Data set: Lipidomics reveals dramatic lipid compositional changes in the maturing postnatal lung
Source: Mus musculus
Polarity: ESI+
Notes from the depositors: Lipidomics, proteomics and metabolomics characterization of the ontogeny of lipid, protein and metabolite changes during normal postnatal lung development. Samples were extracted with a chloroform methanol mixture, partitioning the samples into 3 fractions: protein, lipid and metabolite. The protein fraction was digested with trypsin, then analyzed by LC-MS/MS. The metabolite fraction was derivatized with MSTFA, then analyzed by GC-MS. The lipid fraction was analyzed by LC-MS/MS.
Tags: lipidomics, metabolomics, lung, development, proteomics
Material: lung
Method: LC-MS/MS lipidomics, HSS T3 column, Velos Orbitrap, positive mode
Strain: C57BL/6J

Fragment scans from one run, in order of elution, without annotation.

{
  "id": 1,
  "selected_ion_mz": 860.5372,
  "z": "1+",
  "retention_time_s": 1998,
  "Mz": [146.9814,184.0720,185.0755,207.9966,234.9732,255.8820,315.2650,415.9615,435.1869,455.3323,509.1959,510.2050,675.5336,679.9420,692.2001,696.4645,722.4606,751.9041,773.4922,829.9380],
  "rel": [3,100,7,23,4,3,3,3,5,4,6,10,7,3,3,3,3,4,4,4]
}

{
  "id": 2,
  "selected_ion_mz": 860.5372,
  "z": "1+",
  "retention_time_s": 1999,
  "Mz": [184.0262,316.1286,389.0917,435.2083,509.3306,510.2933,518.6541,579.2914,592.3733,653.6224,659.7762,673.5938,674.7001,675.5952,689.3065,691.0673,701.5597,719.5994,729.5472,756.5559,762.6432,773.5276,775.5752,786.4036,787.2825,797.4597,801.5679,802.5111,804.5365,822.5380,824.6782,829.8131,830.7448,838.9656,842.5686,843.6471],
  "rel": [19,6,6,6,7,12,12,5,6,13,25,11,9,100,5,7,6,9,9,7,10,40,7,13,8,7,54,6,9,7,10,12,10,6,81,10]
}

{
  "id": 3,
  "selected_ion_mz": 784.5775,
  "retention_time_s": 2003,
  "Mz": [183.9781,184.9566,186.0638,364.4246,544.3312,545.4197,546.2997,599.5148,601.5125,643.5804,708.5317,724.4098,725.4858,726.5704,749.4866,766.5784],
  "rel": [100,8,4,3,3,5,3,14,3,16,2,5,22,6,3,11]
}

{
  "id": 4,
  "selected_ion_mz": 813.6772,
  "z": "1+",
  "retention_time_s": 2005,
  "Mz": [183.9580,184.9898,459.0798,461.1972,485.2376,596.5237,606.2516,627.6863,628.5241,629.6133,671.4308,672.4736,673.4521,715.6553,728.5970,729.5646,736.5699,737.5447,740.3074,753.8192,754.5676,755.4968,770.5056,771.4425,778.5594,795.6655,796.5326],
  "rel": [100,7,5,6,4,3,4,10,83,2,3,8,5,3,12,2,4,2,4,3,6,6,5,3,3,32,11]
}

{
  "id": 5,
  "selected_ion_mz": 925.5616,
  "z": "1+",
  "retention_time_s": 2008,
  "Mz": [287.1244,381.2035,385.2763,485.0241,507.4684,523.1418,540.3765,541.2991,565.2533,569.2402,580.7020,587.3035,593.7837,603.6984,615.8871,619.5883,661.6061,697.2313,711.5089,726.6127,739.5593,740.3726,757.8674,763.4355,777.6562,783.6509,806.6273,820.0481,836.7877,865.2456,866.5634,880.8982,890.8828,906.4386,907.6113,908.6879],
  "rel": [14,5,8,4,5,17,13,100,4,9,4,5,4,5,4,4,6,4,5,6,8,5,5,6,5,4,6,5,5,13,5,11,6,5,54,9]
}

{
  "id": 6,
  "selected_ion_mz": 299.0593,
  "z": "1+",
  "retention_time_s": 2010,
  "Mz": [100.9771,109.0533,121.0750,124.9663,137.1105,169.1024,177.2138,183.1356,190.1394,196.0291,197.0694,198.2119,199.1860,201.1555,216.9992,225.1110,236.1686,237.1455,239.1689,240.1695,241.2057,242.2934,243.1602,245.2191,246.1426,251.2256,253.1791,254.0436,255.1023,257.2480,257.8587,263.2327,271.2528,281.1920,282.2085,283.0687],
  "rel": [2,4,7,3,2,8,7,4,2,3,3,3,18,9,5,6,3,4,50,15,23,7,6,5,8,4,14,15,2,14,10,20,7,100,28,19]
}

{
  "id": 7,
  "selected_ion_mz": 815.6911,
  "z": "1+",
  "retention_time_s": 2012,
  "Mz": [184.0140,184.9720,311.2888,336.3093,338.3782,385.2682,431.2692,432.2760,479.2812,487.2848,505.2201,506.2616,507.3997,579.3001,608.4998,613.9022,614.7229,629.8123,630.5564,661.5731,674.5885,675.5626,677.5104,687.5671,755.6045,756.6294,757.5067,759.2268,772.5392,773.6228,780.6843,784.7894,785.7083,797.6244,798.5193,806.8132],
  "rel": [100,6,3,2,2,3,35,8,2,3,49,9,2,2,3,4,4,5,62,2,6,15,2,3,3,8,3,4,2,3,2,4,3,59,17,2]
}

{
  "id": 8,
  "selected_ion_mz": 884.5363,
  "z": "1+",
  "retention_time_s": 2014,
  "Mz": [251.2387,271.2705,278.0149,385.2531,478.3441,501.4244,539.2641,556.3060,588.3134,742.6442,797.7830,826.5778,847.4918,849.5433,866.6936,867.5502],
  "rel": [21,6,10,100,27,16,21,16,5,13,9,14,7,28,71,74]
}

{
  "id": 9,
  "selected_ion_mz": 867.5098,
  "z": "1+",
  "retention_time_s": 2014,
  "Mz": [269.2163,293.1735,311.2740,383.2633,385.2177,386.2533,465.1834,482.2735,483.2467,505.2648,506.1699,587.5242,621.5488,682.6582,695.4819,713.6002,769.6572,831.6180,849.4596,850.4871],
  "rel": [2,3,10,2,100,5,2,3,7,2,3,2,3,2,19,2,7,3,38,5]
}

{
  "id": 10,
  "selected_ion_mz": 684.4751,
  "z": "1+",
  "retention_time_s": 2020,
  "Mz": [127.0172,149.0440,155.0092,167.0548,184.0728,218.8935,221.0826,225.0419,239.0932,281.0500,285.0072,286.0058,299.0587,309.2177,341.0152,346.7681,355.0673,356.0672,359.0256,360.0269,412.1149,429.0830,475.0032],
  "rel": [4,26,9,13,13,4,30,29,20,10,25,5,13,4,43,4,42,5,100,9,4,17,9]
}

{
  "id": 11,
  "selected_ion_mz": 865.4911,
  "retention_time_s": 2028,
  "Mz": [383.2455,407.3092,463.1997,481.2234,487.1803,505.2269,507.2240,847.5157],
  "rel": [9,9,4,65,5,100,2,15]
}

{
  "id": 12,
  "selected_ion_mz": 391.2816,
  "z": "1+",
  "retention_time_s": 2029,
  "Mz": [113.1343,148.9687,149.8578,166.9525,247.1648,260.9320,275.1743,277.9286,279.1085,279.7527,373.2873,374.3191],
  "rel": [31,100,2,12,6,21,6,2,82,2,6,3]
}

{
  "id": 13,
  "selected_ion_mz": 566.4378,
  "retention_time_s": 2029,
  "Mz": [103.9745,104.1066,184.0722,484.2296,548.4019],
  "rel": [5,61,100,5,14]
}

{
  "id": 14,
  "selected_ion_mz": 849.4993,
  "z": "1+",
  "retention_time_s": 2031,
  "Mz": [105.9232,116.9672,131.0852,135.1163,171.1160,173.1309,184.0721,185.0752,243.2028,248.1700,269.2234,288.9795,293.2243,311.2353,367.2566,385.2705,422.2748,465.2394,516.2376,556.6189,621.4578,836.4728,845.5659,849.5012],
  "rel": [3,3,4,4,4,5,100,15,3,3,4,3,13,17,3,34,3,3,3,4,5,4,3,39]
}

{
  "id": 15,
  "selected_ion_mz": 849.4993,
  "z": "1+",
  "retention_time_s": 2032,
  "Mz": [184.0289,219.1161,293.1804,309.1848,311.2177,385.1713,386.9130,415.3737,465.3540,521.3593,523.5305,552.2797,568.2301,576.8052,589.5701,604.4499,621.5544,664.6187,679.4445,726.6548,729.3396,730.6304,733.4397,747.3817,757.4690,762.7063,763.6543,767.3965,775.5190,789.4539,790.6366,806.5115,813.6266,818.4620,831.5112,832.3700],
  "rel": [16,4,12,4,11,93,5,4,15,12,5,15,5,9,5,7,10,10,5,4,8,4,6,4,9,6,9,4,20,20,17,14,7,7,100,6]
}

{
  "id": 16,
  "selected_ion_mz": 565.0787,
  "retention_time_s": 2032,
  "Mz": [104.1064,116.9672,124.9991,148.0920,149.0439,151.0410,156.9273,162.8869,166.1295,167.0548,169.0197,184.0719,195.0345,197.0405,228.8262,268.9486,278.8319,285.1246,310.9947,329.0043,341.0179,371.0540,440.3592,476.9986,483.4777],
  "rel": [98,12,6,3,18,6,3,4,3,10,3,100,84,8,3,6,3,3,9,11,4,13,4,9,3]
}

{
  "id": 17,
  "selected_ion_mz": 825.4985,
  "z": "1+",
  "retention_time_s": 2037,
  "Mz": [106.8818,107.0849,121.1004,129.0532,131.0844,133.0992,155.0099,184.0719,185.0753,213.1612,269.2237,293.2235,311.2342,361.2715,385.2697,579.4497,597.4595,671.4911,751.4650,769.4661,825.4997],
  "rel": [2,2,2,2,4,2,5,100,13,3,5,4,8,7,9,3,3,2,4,2,31]
}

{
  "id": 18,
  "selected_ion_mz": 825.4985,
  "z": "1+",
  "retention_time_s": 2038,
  "Mz": [184.1049,227.1062,241.0817,293.3514,309.1843,357.3325,361.2475,385.2250,386.9617,427.1310,431.5038,465.3339,495.4439,497.3373,498.5607,499.3422,559.5114,579.4258,597.4291,613.2422,621.6456,641.0146,648.3493,671.6760,684.6854,733.5813,751.6689,765.4181,766.5499,769.4718,772.4929,779.4844,781.7676,806.9861,807.6514,808.6176],
  "rel": [24,8,8,14,20,8,100,78,11,10,8,25,9,16,23,12,10,8,11,11,8,12,11,32,34,35,32,16,10,12,8,16,8,30,61,9]
}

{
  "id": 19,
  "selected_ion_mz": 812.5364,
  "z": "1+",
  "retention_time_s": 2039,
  "Mz": [184.0323,184.9067,207.9945,341.2995,595.5931,605.5959,627.5581,671.5554,714.5895,725.6736,727.4097,728.5032,752.4816,753.5635,794.6278],
  "rel": [18,2,4,2,9,4,100,6,2,3,3,3,2,6,10]
}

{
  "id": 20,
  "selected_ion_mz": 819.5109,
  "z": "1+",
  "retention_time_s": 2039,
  "Mz": [95.0854,98.9837,109.1007,124.9991,184.0719,185.0752,269.2258,293.2249,311.2349,337.2711,367.2648,385.2711,483.2507,573.4608,636.4607,647.4994,665.5085,819.5092],
  "rel": [3,3,2,3,100,9,4,6,9,41,2,13,2,3,4,9,2,13]
}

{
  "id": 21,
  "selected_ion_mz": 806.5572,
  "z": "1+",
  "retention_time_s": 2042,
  "Mz": [183.9899,603.5332,621.5280,622.2843,665.5059,747.5035,788.4768],
  "rel": [17,16,100,5,12,6,13]
}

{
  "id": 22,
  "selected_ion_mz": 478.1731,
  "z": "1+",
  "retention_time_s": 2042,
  "Mz": [168.0316,232.0973,419.2532,458.4109],
  "rel": [25,25,100,27]
}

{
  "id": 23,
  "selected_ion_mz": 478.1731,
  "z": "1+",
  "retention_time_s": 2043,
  "Mz": [99.0898,161.1429,216.2249,221.0054,223.0611,237.1494,253.1852,293.1787,297.0174,300.3690,304.3062,337.2414,369.0657,371.0925,372.0359,377.1220,377.7661,381.3994,390.2278,395.8995,397.0893,400.7552,415.1763,417.9767,419.2872,420.2754,421.1420,422.3790,431.4638,432.3047,433.4146,445.2794,459.3940,460.2859,461.0846],
  "rel": [3,2,5,3,2,5,5,3,3,4,3,4,6,46,4,2,3,6,3,3,3,2,3,8,14,4,3,3,4,5,25,5,11,39,100]
}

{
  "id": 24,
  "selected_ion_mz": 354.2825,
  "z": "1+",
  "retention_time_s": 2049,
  "Mz": [103.0460,175.0154,266.9602,336.1948,337.2462],
  "rel": [100,68,11,8,36]
}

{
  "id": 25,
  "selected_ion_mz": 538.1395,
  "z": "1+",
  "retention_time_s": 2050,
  "Mz": [93.8636,104.1065,123.1105,149.0439,167.0548,184.0719,200.8695,223.0626,225.0418,281.0485,283.0462,299.0597,300.0590,301.0570,346.9718,359.0341,360.0230,361.0247,361.8887,417.0310,438.7812,471.3214,497.5876,502.6883],
  "rel": [4,100,4,25,8,37,3,20,11,15,18,45,9,33,6,5,4,6,4,19,4,4,4,4]
}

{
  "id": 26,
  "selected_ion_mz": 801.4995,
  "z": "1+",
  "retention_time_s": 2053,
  "Mz": [184.0328,269.1702,293.1392,311.1390,337.2320,338.1295,339.2807,361.2719,363.3347,365.4046,383.1562,384.3875,385.2315,463.2531,465.2054,473.2639,484.9557,573.5199,629.4774,637.5558,639.5002,647.6074,648.5488,660.6716,661.5464,677.4674,678.6083,709.5176,727.4552,728.4272,741.6870,743.4772,745.5146,765.5212,783.4629,784.4882],
  "rel": [7,5,15,20,100,3,6,4,7,3,4,4,53,4,20,6,3,8,5,4,3,17,6,8,6,4,3,13,26,6,4,4,11,5,86,10]
}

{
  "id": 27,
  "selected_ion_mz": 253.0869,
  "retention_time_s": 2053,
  "Mz": [138.1303,139.1727,154.1657,178.0856,181.1635,193.1511,194.1767,195.0483,196.1462,207.2061,211.0832,217.2212,221.2384,235.1748,236.2298,236.9412],
  "rel": [32,5,3,15,2,11,5,13,66,7,22,6,3,100,39,3]
}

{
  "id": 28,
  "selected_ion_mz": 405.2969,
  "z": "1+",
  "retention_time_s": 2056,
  "Mz": [85.0684,99.0206,113.0313,123.1245,127.0489,141.1176,149.0687,155.1532,166.9211,211.1765,233.0736,247.0004,247.7524,252.1930,261.1206,265.1035,274.0868,275.0445,277.1342,279.0446,288.1576,289.1581,293.2368,303.2781,307.2011,327.1880,331.2624,333.1543,341.2675,345.1556,347.3576,360.1479,365.3639,369.1263,387.3695,388.2696],
  "rel": [21,37,20,4,30,40,41,3,2,4,4,100,3,3,49,8,3,47,3,4,6,73,5,2,12,3,2,3,3,7,5,6,2,7,37,17]
}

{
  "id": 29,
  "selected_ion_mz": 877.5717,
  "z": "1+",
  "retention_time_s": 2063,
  "Mz": [337.2257,411.1148,487.3201,493.3228,497.5556,505.2322,517.3676,541.2711,545.5183,567.2712,571.4610,572.6067,577.5251,578.6218,604.7186,607.2469,617.7726,621.4794,669.3672,677.4880,692.5341,730.3654,750.4351,779.3708,790.5693,791.5579,792.2887,809.6150,817.5012,818.4673,827.6482,830.4071,847.4269,856.1653,859.4921,860.6669],
  "rel": [14,9,12,81,8,26,8,22,10,13,13,18,8,39,13,13,26,10,8,13,37,8,15,9,17,10,11,10,22,11,13,12,24,20,100,38]
}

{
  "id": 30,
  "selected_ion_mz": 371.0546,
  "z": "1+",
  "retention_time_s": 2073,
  "Mz": [129.0155,147.0206,160.9906,195.0269,202.9935,241.0850,259.1084,268.7455,282.9764,286.7912,294.9739,311.0611,312.9306,328.9109,329.9122,352.9878,354.1088,355.0228],
  "rel": [4,6,3,23,3,6,17,4,4,4,12,13,2,74,3,21,3,100]
}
